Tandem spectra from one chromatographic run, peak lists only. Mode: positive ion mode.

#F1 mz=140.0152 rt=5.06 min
74.097 | 100
56.965 | 32
114.089 | 10
116.972 | 9
57.935 | 3
134.997 | 3
116.965 | 3
112.076 | 2
102.859 | 2
116.986 | 2
73.033 | 2
108.137 | 2
115.098 | 2
80.945 | 2
61.921 | 2

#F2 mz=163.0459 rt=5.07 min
140.030 | 100
163.046 | 59
139.982 | 19
116.966 | 10
105.034 | 7
138.034 | 7
122.019 | 7
84.960 | 5
80.946 | 5
56.966 | 2
98.956 | 2
97.008 | 1

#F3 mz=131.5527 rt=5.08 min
122.019 | 100
99.004 | 56
86.097 | 37
97.008 | 12
78.997 | 6
80.993 | 6
60.987 | 4
104.009 | 4
120.024 | 2
69.070 | 2

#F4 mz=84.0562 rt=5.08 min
84.056 | 100
56.050 | 81

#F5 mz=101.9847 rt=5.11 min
56.966 | 100
79.018 | 48
88.024 | 25
70.013 | 17

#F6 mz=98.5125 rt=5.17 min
56.965 | 100
70.942 | 2

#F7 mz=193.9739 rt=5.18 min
135.044 | 100
58.066 | 24
107.049 | 17
91.055 | 5
192.033 | 3
170.958 | 3
152.947 | 2
56.966 | 2
176.070 | 2

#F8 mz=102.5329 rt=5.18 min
56.966 | 100
79.018 | 45
88.024 | 17
70.013 | 12
59.058 | 1
58.962 | 1
77.032 | 1

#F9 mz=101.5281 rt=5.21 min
56.965 | 100
79.018 | 49
88.024 | 16
70.013 | 16
59.061 | 2
61.008 | 1
97.992 | 1

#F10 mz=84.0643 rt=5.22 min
56.050 | 100
54.906 | 4
77.985 | 4

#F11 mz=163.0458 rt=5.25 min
140.030 | 100
163.046 | 55
139.982 | 15
116.966 | 10
138.034 | 7
122.019 | 5
80.946 | 5
105.034 | 5
84.960 | 4
98.956 | 1
107.086 | 1
56.965 | 1
76.928 | 1

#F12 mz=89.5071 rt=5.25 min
72.081 | 100
61.029 | 26
72.045 | 9
70.066 | 6

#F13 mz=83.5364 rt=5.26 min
56.050 | 100
66.343 | 21
56.053 | 19
50.866 | 18

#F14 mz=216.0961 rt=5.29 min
57.071 | 100
56.966 | 17
193.017 | 16
165.049 | 6
92.950 | 6
174.055 | 4
157.026 | 4
211.027 | 4

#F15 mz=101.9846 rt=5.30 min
56.965 | 100
79.018 | 46
88.024 | 23
70.013 | 13
71.043 | 1

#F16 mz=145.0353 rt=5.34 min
122.019 | 100
145.035 | 15
97.008 | 11
121.966 | 7
78.998 | 7
60.987 | 5
104.009 | 4
62.930 | 3
120.024 | 2
84.960 | 2
140.029 | 2
99.003 | 1

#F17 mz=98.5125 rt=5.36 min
56.965 | 100
70.066 | 1

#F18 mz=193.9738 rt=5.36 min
135.044 | 100
58.066 | 22
107.049 | 16
166.086 | 4
170.957 | 4
152.947 | 3
56.965 | 2
176.071 | 2
151.063 | 1
134.060 | 1
141.971 | 1
179.094 | 1
130.016 | 1

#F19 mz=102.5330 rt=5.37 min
56.965 | 100
79.018 | 33
88.024 | 19
70.013 | 10
67.080 | 1
85.101 | 1

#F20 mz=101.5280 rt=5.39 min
56.965 | 100
79.018 | 49
88.024 | 16
70.013 | 15
59.061 | 2
97.992 | 1
61.008 | 1

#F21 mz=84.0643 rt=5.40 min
56.050 | 100
72.063 | 6
57.071 | 5

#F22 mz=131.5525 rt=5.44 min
122.019 | 100
99.004 | 50
86.097 | 39
97.008 | 13
80.993 | 4
104.009 | 4
78.997 | 4
60.987 | 3
120.024 | 2
69.070 | 2

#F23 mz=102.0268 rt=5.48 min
56.965 | 100
79.018 | 49
88.024 | 20
70.013 | 15

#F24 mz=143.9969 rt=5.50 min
84.960 | 100
102.971 | 22
98.060 | 11
98.097 | 5
125.987 | 4
70.066 | 3
120.981 | 3
85.040 | 3

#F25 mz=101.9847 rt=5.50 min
56.965 | 100
79.018 | 52
88.023 | 22
70.013 | 12

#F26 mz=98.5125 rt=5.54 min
56.965 | 100
70.066 | 3
56.050 | 1

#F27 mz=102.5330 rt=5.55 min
56.965 | 100
79.018 | 41
88.024 | 24
70.013 | 13

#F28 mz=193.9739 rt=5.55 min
135.044 | 100
58.066 | 25
107.049 | 18
170.958 | 3
176.070 | 3
152.947 | 3
193.974 | 1

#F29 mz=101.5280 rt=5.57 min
56.965 | 100
79.018 | 48
88.024 | 17
70.013 | 16
59.061 | 3
97.992 | 1
61.008 | 1

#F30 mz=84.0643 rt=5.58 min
56.050 | 100
67.055 | 6
72.063 | 6

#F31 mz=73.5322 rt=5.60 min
56.050 | 100
71.276 | 25
57.034 | 23
71.273 | 17
64.427 | 17
57.291 | 17

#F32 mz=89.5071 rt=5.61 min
72.081 | 100
61.029 | 26
71.572 | 10
72.045 | 8
85.445 | 5

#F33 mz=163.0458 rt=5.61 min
140.030 | 100
163.046 | 64
139.982 | 19
122.019 | 10
105.034 | 9
116.966 | 8
138.034 | 7
80.945 | 7
84.960 | 5
107.086 | 2
121.958 | 1
98.956 | 1
145.064 | 1
76.929 | 1
93.951 | 1
152.038 | 1

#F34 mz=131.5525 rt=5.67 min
122.019 | 100
99.004 | 51
86.097 | 46
97.008 | 13
80.993 | 5
78.998 | 4
60.987 | 3
69.070 | 3
120.024 | 3
104.009 | 3

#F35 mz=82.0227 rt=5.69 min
56.965 | 100
71.047 | 26
67.511 | 12
58.505 | 6
50.003 | 6
66.768 | 5

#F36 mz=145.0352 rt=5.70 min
122.019 | 100
145.035 | 19
97.008 | 13
121.966 | 8
78.998 | 6
62.930 | 4
60.987 | 4
104.009 | 3
140.030 | 2
84.960 | 2
120.024 | 2
103.956 | 1
99.003 | 1

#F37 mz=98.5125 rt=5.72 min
56.965 | 100
57.045 | 2
70.883 | 2
70.066 | 2

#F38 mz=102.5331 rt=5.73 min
56.966 | 100
79.018 | 42
88.024 | 16
70.013 | 14
61.008 | 2
52.003 | 2

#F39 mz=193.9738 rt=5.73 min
135.044 | 100
58.066 | 24
107.049 | 19
170.958 | 2
176.070 | 2
56.965 | 1
152.947 | 1

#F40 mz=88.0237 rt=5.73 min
70.066 | 100
71.013 | 26
60.045 | 8

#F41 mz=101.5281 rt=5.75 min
56.965 | 100
79.018 | 49
88.024 | 17
70.013 | 16
59.061 | 4
97.992 | 2
61.008 | 2

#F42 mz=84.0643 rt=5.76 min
56.050 | 100
72.945 | 4

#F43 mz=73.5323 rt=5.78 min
56.050 | 100
70.415 | 71
57.034 | 31
53.685 | 14
52.464 | 12
66.573 | 12

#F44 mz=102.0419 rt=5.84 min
56.965 | 100
79.018 | 52
88.024 | 21
70.013 | 12

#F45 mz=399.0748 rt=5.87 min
399.074 | 100
197.012 | 95
105.034 | 79
149.060 | 68
215.022 | 27
56.965 | 27
371.080 | 22
179.001 | 22
220.028 | 16
267.053 | 12
84.960 | 11
95.049 | 4
290.070 | 4
389.089 | 4
71.074 | 3
285.064 | 2
238.039 | 2
160.991 | 2
202.017 | 2
100.959 | 1
184.004 | 1
249.042 | 1
243.044 | 1

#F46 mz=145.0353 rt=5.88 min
122.019 | 100
145.035 | 21
121.966 | 11
97.008 | 11
78.998 | 6
62.930 | 5
60.987 | 4
104.009 | 4
140.029 | 3
120.024 | 2
84.960 | 2
103.956 | 2
99.004 | 1

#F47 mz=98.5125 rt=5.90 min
56.965 | 100
57.045 | 2
56.050 | 1

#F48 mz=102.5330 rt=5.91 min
56.965 | 100
79.018 | 46
88.024 | 22
70.013 | 12
75.987 | 2
72.990 | 1
91.939 | 1
77.906 | 1

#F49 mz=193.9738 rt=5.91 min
135.044 | 100
58.066 | 27
107.049 | 21
170.957 | 6
152.947 | 4
56.966 | 1
170.971 | 1

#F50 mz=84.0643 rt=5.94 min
56.050 | 100
72.063 | 7

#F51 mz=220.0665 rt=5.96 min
105.034 | 100
197.012 | 31
56.966 | 16
95.049 | 12
215.023 | 9
163.028 | 8
106.037 | 7
179.001 | 6
53.039 | 6
198.015 | 2
201.005 | 2
119.002 | 2

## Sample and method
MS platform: Q Exactive Plus
State: OK
Extract: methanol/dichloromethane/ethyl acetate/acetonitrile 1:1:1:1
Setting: city: Harrah
Material: backyard soil
Method: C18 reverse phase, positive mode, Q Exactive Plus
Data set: Universtiy of Oklahoma USA soils 2019
